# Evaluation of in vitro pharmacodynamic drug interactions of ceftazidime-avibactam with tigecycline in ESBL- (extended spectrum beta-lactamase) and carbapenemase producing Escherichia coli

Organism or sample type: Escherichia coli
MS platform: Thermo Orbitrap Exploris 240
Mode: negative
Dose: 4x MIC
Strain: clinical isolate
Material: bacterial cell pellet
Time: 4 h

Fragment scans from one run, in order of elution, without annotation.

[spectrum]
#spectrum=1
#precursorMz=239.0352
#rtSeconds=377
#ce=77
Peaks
61.988(100.0)
154.529(3.8)
84.007(3.8)
66.800(3.3)

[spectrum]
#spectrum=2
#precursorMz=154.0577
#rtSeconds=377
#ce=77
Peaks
48.000(100.0)
154.058(4.5)
105.051(2.2)

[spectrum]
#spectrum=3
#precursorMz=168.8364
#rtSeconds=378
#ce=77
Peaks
168.836(100.0)
94.519(3.6)
81.382(3.5)
55.471(3.2)
59.248(3.1)
116.902(3.1)
80.896(3.0)
71.452(3.0)

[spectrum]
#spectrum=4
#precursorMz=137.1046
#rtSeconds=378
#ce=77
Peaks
137.105(100.0)
41.924(1.7)
132.937(1.6)

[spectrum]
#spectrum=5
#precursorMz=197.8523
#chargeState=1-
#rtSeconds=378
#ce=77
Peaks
61.988(100.0)
45.994(3.6)
197.853(2.3)

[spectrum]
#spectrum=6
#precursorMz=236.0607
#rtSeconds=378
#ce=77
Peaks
59.014(100.0)
154.058(60.2)
105.051(9.8)
134.637(7.3)
50.294(7.1)
74.269(6.5)
59.600(6.4)

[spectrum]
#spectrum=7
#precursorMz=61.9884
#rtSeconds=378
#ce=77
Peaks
61.988(100.0)
45.994(6.3)

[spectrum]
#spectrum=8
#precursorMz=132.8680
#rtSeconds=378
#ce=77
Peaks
132.868(100.0)
42.425(2.1)
54.667(2.0)
71.392(2.0)
107.280(1.9)
92.733(1.7)

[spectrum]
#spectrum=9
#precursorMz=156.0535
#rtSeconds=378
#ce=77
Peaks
49.995(100.0)
48.000(10.4)
76.767(4.2)
93.372(4.2)
47.108(4.0)
76.060(3.7)

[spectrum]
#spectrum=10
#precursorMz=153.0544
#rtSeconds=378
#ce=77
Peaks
48.000(100.0)
46.996(14.7)
41.266(3.9)
67.157(3.4)
48.066(3.3)
98.216(3.3)

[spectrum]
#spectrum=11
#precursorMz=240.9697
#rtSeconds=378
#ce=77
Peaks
59.014(100.0)
61.989(12.6)
157.113(6.2)

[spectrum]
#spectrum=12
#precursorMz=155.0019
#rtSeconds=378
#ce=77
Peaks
48.999(100.0)
49.995(27.6)
102.899(21.7)
48.000(20.2)
70.087(18.4)
67.963(17.2)

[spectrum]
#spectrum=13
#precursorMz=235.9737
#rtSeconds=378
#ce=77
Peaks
59.014(100.0)
154.058(55.5)
192.115(8.5)

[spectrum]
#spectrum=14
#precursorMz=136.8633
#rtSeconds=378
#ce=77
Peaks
136.863(100.0)
93.034(7.8)
94.980(7.5)
53.049(5.3)

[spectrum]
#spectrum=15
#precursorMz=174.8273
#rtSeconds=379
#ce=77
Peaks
174.829(100.0)
148.088(4.4)
90.924(4.0)
53.928(3.8)

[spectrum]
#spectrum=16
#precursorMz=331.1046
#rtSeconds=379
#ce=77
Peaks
154.058(100.0)
139.837(17.0)
129.144(14.1)
93.883(14.1)

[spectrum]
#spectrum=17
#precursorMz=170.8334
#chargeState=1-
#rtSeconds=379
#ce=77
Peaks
170.834(100.0)
114.072(1.4)
89.982(1.1)

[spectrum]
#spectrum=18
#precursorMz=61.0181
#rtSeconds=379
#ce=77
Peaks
61.018(100.0)

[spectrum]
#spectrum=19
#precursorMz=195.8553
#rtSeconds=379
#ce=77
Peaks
61.988(100.0)
45.993(3.0)
163.169(2.0)

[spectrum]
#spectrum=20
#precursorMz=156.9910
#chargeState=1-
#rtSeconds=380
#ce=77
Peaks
59.014(100.0)
67.183(6.6)
59.377(6.5)
122.630(5.8)
58.713(5.6)
51.335(5.5)
42.535(5.3)
47.772(5.3)

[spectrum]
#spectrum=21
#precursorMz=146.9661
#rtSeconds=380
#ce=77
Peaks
61.988(100.0)
45.994(4.3)

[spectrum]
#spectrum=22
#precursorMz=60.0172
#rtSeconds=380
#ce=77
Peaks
60.017(100.0)

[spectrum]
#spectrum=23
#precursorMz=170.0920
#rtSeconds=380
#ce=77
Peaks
153.065(100.0)
170.092(43.7)
72.009(23.8)
83.601(14.1)
78.666(12.4)

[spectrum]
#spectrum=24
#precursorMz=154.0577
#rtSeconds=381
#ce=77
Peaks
48.000(100.0)
154.058(5.2)
105.051(2.5)

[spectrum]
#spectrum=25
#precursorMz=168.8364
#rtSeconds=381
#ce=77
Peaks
168.837(100.0)
49.925(2.1)

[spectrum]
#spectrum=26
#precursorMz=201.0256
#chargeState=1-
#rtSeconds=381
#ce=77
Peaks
59.014(100.0)
157.036(5.7)
201.026(5.3)
61.989(5.1)

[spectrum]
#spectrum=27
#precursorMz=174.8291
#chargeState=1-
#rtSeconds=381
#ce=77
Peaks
174.829(100.0)
117.819(6.0)
63.156(5.8)
156.825(5.3)
61.375(4.9)

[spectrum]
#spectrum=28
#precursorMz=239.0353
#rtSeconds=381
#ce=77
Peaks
61.988(100.0)
191.981(6.5)
91.895(6.4)
83.096(5.9)

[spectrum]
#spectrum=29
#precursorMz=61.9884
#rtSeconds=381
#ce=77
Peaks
61.988(100.0)
45.993(6.3)

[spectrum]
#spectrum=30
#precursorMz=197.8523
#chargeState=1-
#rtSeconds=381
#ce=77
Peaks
61.988(100.0)
45.993(2.3)
